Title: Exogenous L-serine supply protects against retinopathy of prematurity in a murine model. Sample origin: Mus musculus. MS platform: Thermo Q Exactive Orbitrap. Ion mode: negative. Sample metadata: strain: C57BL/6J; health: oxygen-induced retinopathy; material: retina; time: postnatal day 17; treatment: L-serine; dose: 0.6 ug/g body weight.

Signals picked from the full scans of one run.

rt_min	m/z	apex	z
2.84	441.2160	4.1e4	-
2.84	121.0586	4.0e4	-
2.87	174.0658	9.0e4	-
2.87	314.0286	7.5e4	-
2.87	154.9410	7.4e4	-
2.90	176.0814	6.6e4	-
2.90	203.8677	6.1e4	-
2.90	79.0289	5.4e4	-
2.90	98.0347	5.3e4	-
2.90	187.0804	4.1e4	-
2.90	123.0298	3.8e4	-
2.90	160.0695	3.6e4	-
2.90	94.0286	3.5e4	-
2.90	232.0827	2.8e4	-
2.92	894.5847	9.2e4	1
2.92	196.9706	9.1e4	-
2.92	211.0724	8.6e4	-
2.92	213.1848	8.4e4	-
2.92	239.0585	7.2e4	-
2.92	842.5543	7.1e4	-
2.92	225.1847	6.8e4	-
2.92	746.5114	4.9e4	-
2.92	105.9347	4.7e4	-
2.92	119.0349	4.7e4	-
2.92	766.5205	4.5e4	-
2.92	788.5214	4.0e4	-
2.92	747.5145	3.9e4	-
2.92	215.0674	3.9e4	-
2.92	269.2109	3.8e4	-
2.92	119.0429	3.5e4	-
2.92	123.0662	3.1e4	-
2.92	170.0709	2.9e4	-
2.92	84.0442	2.7e4	-
2.95	163.1114	5.9e4	-
2.95	223.0271	5.6e4	-
2.95	200.0563	5.5e4	-
2.95	223.1690	4.9e4	-
2.95	818.5534	3.5e4	-
2.95	195.1377	3.4e4	-
2.95	258.1524	3.0e4	-
2.95	115.0499	2.2e4	-
2.98	220.1455	5.8e4	-
2.98	244.1363	5.5e4	-
2.98	359.0828	4.9e4	-
2.98	151.0385	4.7e4	-
2.98	131.0600	2.8e4	-
3.01	792.5382	6.2e4	-
3.01	226.1799	5.0e4	-
3.01	309.1695	4.6e4	-
3.01	197.1533	4.2e4	-
3.01	269.9664	3.7e4	-
3.01	201.0214	2.7e4	-
3.01	78.9655	2.3e4	-
3.01	331.0975	2.3e4	-
3.01	168.0764	1.7e4	-
3.03	135.0298	7.2e4	-
3.03	239.1037	6.8e4	-
3.03	230.1034	6.0e4	-
3.03	199.0611	5.8e4	-
3.03	255.0988	5.6e4	-
3.03	107.0148	5.1e4	-
3.03	304.0457	5.1e4	-
3.03	231.0987	4.2e4	-
3.03	205.0717	4.2e4	-
3.03	182.0080	3.6e4	-
3.03	256.0790	3.6e4	-
3.03	172.0500	3.5e4	-
3.03	134.0539	3.5e4	-
3.03	120.0427	3.4e4	-
3.03	266.1148	3.1e4	-
3.03	215.1037	3.0e4	-
3.03	249.0883	2.8e4	-
3.03	176.0644	2.3e4	-
3.03	192.0763	1.9e4	-
3.03	109.0505	1.8e4	-
3.03	107.0601	1.6e4	-
3.03	147.0742	1.6e4	-
3.03	103.0289	1.4e4	-
3.05	148.0613	7.3e4	-
3.05	208.0999	6.4e4	-
3.05	201.0880	4.8e4	-
3.05	172.0695	4.3e4	-
3.05	242.1034	3.6e4	-
3.05	222.0774	3.3e4	-
3.05	164.0644	3.3e4	-
3.05	94.0398	3.3e4	-
3.05	187.0975	2.9e4	-
3.05	253.1104	2.8e4	-
3.05	125.0706	2.7e4	-
3.05	267.0986	2.6e4	-
3.05	241.0708	2.3e4	-
3.05	188.0815	2.3e4	-
3.05	174.0406	2.3e4	-
3.05	217.1081	2.2e4	-
3.05	93.0275	2.2e4	-
3.05	149.0817	2.2e4	-
3.05	199.0973	2.1e4	-
3.05	244.1191	2.0e4	-
3.05	268.0941	1.9e4	-
3.05	294.1097	1.9e4	-
3.05	214.0913	1.8e4	-
3.05	205.0907	1.7e4	-
3.05	206.0669	1.7e4	-
3.05	256.0940	1.7e4	-
3.05	83.0100	1.5e4	-
3.08	261.0480	7.6e4	-
3.08	795.5565	5.8e4	1
3.08	236.1425	4.9e4	-
3.08	176.0563	4.1e4	-
3.08	224.0928	4.0e4	-
3.08	197.0818	3.8e4	-
3.08	226.0722	3.6e4	-
3.08	129.0444	3.4e4	-
3.08	215.0924	3.3e4	-
3.08	181.0505	3.3e4	-
3.08	264.0992	3.2e4	-
3.08	134.8646	3.2e4	-
3.08	179.0924	3.1e4	-
3.08	213.0768	3.1e4	-
3.08	186.0659	2.7e4	-
3.08	297.2285	2.7e4	-
3.08	189.1069	2.4e4	-
3.08	205.1081	2.1e4	-
3.08	187.1325	2.0e4	-
3.08	227.0674	2.0e4	-
3.08	230.0670	1.7e4	-
3.08	243.1953	1.4e4	-
3.08	217.0911	1.4e4	-
3.11	162.9804	9.6e4	-
3.11	221.7992	6.9e4	-
3.11	223.7970	6.8e4	-
3.11	225.7943	5.3e4	-
3.11	135.9696	5.0e4	-
3.11	870.5841	5.0e4	-
3.11	134.8633	4.6e4	-
3.11	99.0009	4.1e4	-
3.11	189.1094	3.9e4	-
3.11	84.0271	3.4e4	-
3.11	257.1144	3.4e4	-
3.11	155.0130	2.6e4	-
3.11	154.0607	2.5e4	-
3.11	240.0990	2.3e4	-
3.11	763.5576	1.9e4	-
3.11	204.9334	1.8e4	-
3.11	214.8314	1.8e4	-
3.11	254.1146	1.5e4	-
3.13	149.0080	8.9e4	-
3.13	126.0157	7.5e4	-
3.13	105.0164	5.4e4	-
3.13	153.0174	4.9e4	-
3.13	133.0113	4.4e4	-
3.13	263.0463	3.2e4	-
3.13	166.0389	2.8e4	-
3.13	121.0274	1.6e4	-
3.16	132.8664	8.5e4	-
3.16	223.0632	6.0e4	-
3.16	333.1963	4.8e4	-
3.16	480.3081	4.0e4	1
3.16	169.1219	3.5e4	-
3.16	173.1168	3.4e4	-
3.16	89.0415	2.1e4	-
3.16	772.5267	1.9e4	-
3.16	335.1270	1.9e4	-
3.18	386.2106	3.9e4	-
3.18	289.1646	2.7e4	-
3.18	584.3553	2.2e4	-
3.18	599.3183	2.2e4	-
3.18	257.2385	1.9e4	-
3.18	673.4795	1.7e4	-
3.18	84.0078	1.6e4	-
3.18	185.0693	1.5e4	-
3.21	524.2765	5.3e4	1
3.21	231.9303	5.0e4	-
3.21	146.0233	3.5e4	-
3.21	155.1061	3.0e4	-
3.21	568.2669	2.8e4	-
3.21	619.2875	1.9e4	-
3.21	628.3238	1.6e4	-
3.23	121.9981	3.4e4	-
3.23	571.2874	2.4e4	-
3.23	318.8675	1.8e4	-
3.23	186.0405	1.7e4	-
3.23	96.0190	1.5e4	-
3.23	249.0881	1.3e4	-
3.25	315.1735	9.3e4	-
3.25	177.0905	2.7e4	-
3.25	327.1370	2.1e4	-
3.25	256.1001	1.7e4	-
3.25	160.0864	1.7e4	-
3.25	500.2765	1.2e4	-
3.27	190.5447	4.8e4	-
3.27	96.0442	1.8e4	-
3.29	209.0474	1.0e5	-
3.29	225.1846	2.2e4	-
3.31	159.1011	4.3e4	-
3.31	313.1205	2.6e4	-
3.31	96.0316	2.2e4	-
3.31	162.0293	1.9e4	-
3.31	190.0800	1.8e4	-
3.31	199.1325	1.4e4	-
3.33	203.5672	8.1e4	-
3.33	556.3238	7.2e4	1
3.33	408.1430	5.6e4	-
3.33	172.9899	5.2e4	-
3.33	201.1118	5.1e4	-
3.33	134.0456	3.3e4	-
3.33	452.2772	2.9e4	-
3.33	409.2350	2.5e4	-
3.33	269.1144	2.5e4	-
3.33	137.0535	2.1e4	-
3.33	124.0583	1.4e4	-
3.35	311.1158	8.1e4	-
3.35	199.1688	7.2e4	-
3.35	246.9906	4.4e4	-
3.35	194.9722	3.9e4	-
3.35	130.9297	2.4e4	-
3.35	846.5837	2.3e4	-
3.35	749.5295	2.2e4	-
3.35	203.0671	1.7e4	-
3.38	195.9675	8.9e4	-
3.38	171.1011	8.1e4	-
3.38	214.9618	7.1e4	-
3.38	917.9772	3.6e4	-
3.38	185.1169	2.5e4	-
3.38	196.9705	2.3e4	-
3.38	233.9834	1.8e4	-
3.38	163.1113	1.7e4	-
3.38	100.6813	1.4e4	-
3.40	147.0559	9.9e4	-
3.40	129.0907	7.7e4	-
3.40	228.1591	7.6e4	-
3.40	252.0721	7.3e4	-
3.40	195.0317	5.4e4	-
3.40	261.0481	5.3e4	-
3.40	236.0950	5.3e4	-
3.40	200.5580	4.6e4	-
3.40	722.5113	3.4e4	-
3.40	129.0542	2.5e4	-
3.40	185.0263	2.4e4	-
3.40	309.1002	1.9e4	-
3.40	157.0855	1.7e4	-
3.40	867.5548	1.5e4	-
3.40	114.9572	1.3e4	-
3.43	125.8976	5.1e4	-
3.43	207.8639	3.6e4	-
3.43	207.0108	3.1e4	-
3.43	127.8959	2.9e4	-
3.43	225.7946	2.7e4	-
3.43	214.0203	2.7e4	-
3.43	822.5814	2.6e4	-
3.43	140.0481	2.2e4	-
3.43	917.4766	2.0e4	-
3.43	89.0231	1.4e4	-
3.45	154.9409	1.0e5	-
3.45	125.8989	7.4e4	-
3.45	212.8333	6.0e4	-
3.45	107.9327	5.9e4	-
3.45	214.8315	5.6e4	-
3.45	197.9657	4.8e4	-
3.45	156.9391	4.0e4	-
3.45	198.8636	3.0e4	-
3.47	281.1052	3.9e4	-
3.47	203.8330	3.7e4	-
3.47	205.8311	3.2e4	-
3.47	165.9624	2.0e4	-
3.47	235.9738	1.2e4	-
3.49	137.0229	2.4e4	-
3.49	166.0528	2.1e4	-
3.49	270.1095	1.3e4	-
3.51	200.0008	3.4e4	-
3.51	165.0542	3.1e4	-
3.51	199.0057	1.8e4	-
3.51	160.0864	1.4e4	-
3.51	187.1074	1.3e4	-
3.55	204.9798	4.0e4	-
3.55	109.0281	1.8e4	-
3.55	150.9964	1.3e4	-
3.57	766.5381	8.7e4	1
3.57	774.5424	5.7e4	1
3.57	236.0916	3.5e4	-
3.57	231.9040	2.7e4	-
3.57	208.0093	2.4e4	-
3.57	78.3859	2.3e4	-
3.57	173.9560	1.7e4	-
3.57	297.1003	1.4e4	-
3.57	226.5331	1.3e4	-
3.57	281.1142	1.3e4	-
3.57	163.1114	1.2e4	-
3.57	256.9089	1.1e4	-
3.60	204.9989	3.5e4	-
3.60	254.9105	2.6e4	-
3.60	121.0280	2.5e4	-
3.60	221.9037	1.4e4	-
3.60	200.0274	1.3e4	-
3.60	224.8019	1.2e4	-
3.60	78.3548	1.2e4	-
3.60	129.0445	1.2e4	-
3.60	850.6057	1.1e4	-
3.62	166.9750	5.1e4	-
3.62	96.9835	2.0e4	-
3.62	115.5779	1.9e4	-
3.62	157.3162	1.8e4	-
3.62	168.0127	1.8e4	-
3.62	100.6822	1.8e4	-
3.62	69.8919	1.7e4	-
3.62	629.2569	1.6e4	-
3.62	168.9724	1.6e4	-
3.62	88.8877	1.4e4	-
3.62	267.0987	1.2e4	-
3.62	87.7474	1.2e4	-
3.64	169.9692	3.8e4	-
3.64	164.9697	2.3e4	-
3.64	94.9628	1.8e4	-
3.64	187.2177	1.6e4	-
3.64	279.6708	1.5e4	-
3.67	848.5999	6.9e4	1
3.67	181.9724	6.7e4	-
3.67	222.9382	4.9e4	-
3.67	371.9329	4.2e4	-
3.67	202.1070	3.4e4	-
3.67	128.9660	2.8e4	-
3.67	288.0372	2.8e4	-
3.67	162.9014	2.7e4	-
3.67	462.3107	1.8e4	-
3.67	73.0282	1.8e4	-
3.67	330.9419	1.3e4	-
3.69	750.5422	2.9e4	1
3.69	224.9365	2.7e4	-
3.69	313.8694	2.0e4	-
3.69	228.0989	1.3e4	-
3.71	115.0750	3.8e4	-
3.71	418.9255	2.8e4	-
3.71	311.8711	2.6e4	-
3.71	88.4895	2.4e4	-
3.71	69.9177	1.8e4	-
3.71	100.6817	1.7e4	-
3.71	78.3544	1.6e4	-
3.71	217.8345	1.6e4	-
3.71	906.1244	1.6e4	-
3.71	684.2532	1.3e4	-
3.71	198.9667	1.2e4	-
3.71	716.5213	1.2e4	-
3.73	135.0026	6.6e4	-
3.73	107.0553	3.0e4	-
3.73	78.3855	2.9e4	-
3.73	221.9068	2.1e4	-
3.73	249.0881	2.0e4	-
3.73	222.0250	2.0e4	-
3.73	147.0742	1.7e4	-
3.73	278.1147	1.6e4	-
3.73	233.9308	1.6e4	-
3.73	217.1080	1.2e4	-
3.75	166.0152	4.7e4	-
3.75	121.0273	1.7e4	-
3.77	106.0202	8.5e4	-
3.77	192.0321	3.5e4	-
3.77	84.7128	2.3e4	-
3.77	132.9976	1.7e4	-
3.77	115.5789	1.4e4	-
3.79	199.9632	6.5e4	-
3.79	69.9180	2.0e4	-
3.79	148.9995	1.4e4	-
3.79	245.1142	1.2e4	-
3.81	212.0563	2.1e4	-
3.81	103.0386	1.6e4	-
3.83	267.0987	2.5e4	-
3.83	822.5840	2.4e4	1
3.83	149.0705	1.9e4	-
3.83	125.0535	1.7e4	-
3.86	106.0592	1.0e5	-
3.86	107.0548	3.8e4	-
3.86	151.0691	2.3e4	-
3.86	83.0374	1.4e4	-
3.86	254.1035	1.3e4	-
3.86	203.0753	1.3e4	-
3.88	178.0800	1.4e4	-
3.90	134.0455	8.3e4	-
3.90	188.0008	2.6e4	-
3.90	215.1036	1.8e4	-
3.90	186.0406	1.7e4	-
3.90	574.9418	1.5e4	-
3.90	199.0974	1.5e4	-
3.92	152.0450	9.1e4	-
3.92	137.0341	8.5e4	-
3.92	150.0293	8.4e4	-
3.92	166.0606	7.0e4	-
3.92	96.0078	6.8e4	-
3.92	164.0450	6.7e4	-
3.92	113.0342	6.5e4	-
3.92	178.0606	5.9e4	-
3.92	123.0186	5.5e4	-
3.92	96.9587	5.4e4	-
3.92	191.0560	5.4e4	-
3.92	110.0233	5.2e4	-
3.92	138.0294	5.2e4	-
3.92	179.0559	5.1e4	-
3.92	165.0403	4.8e4	-
3.92	193.0716	4.8e4	-
3.92	156.9391	4.5e4	-
3.92	139.0498	4.5e4	-
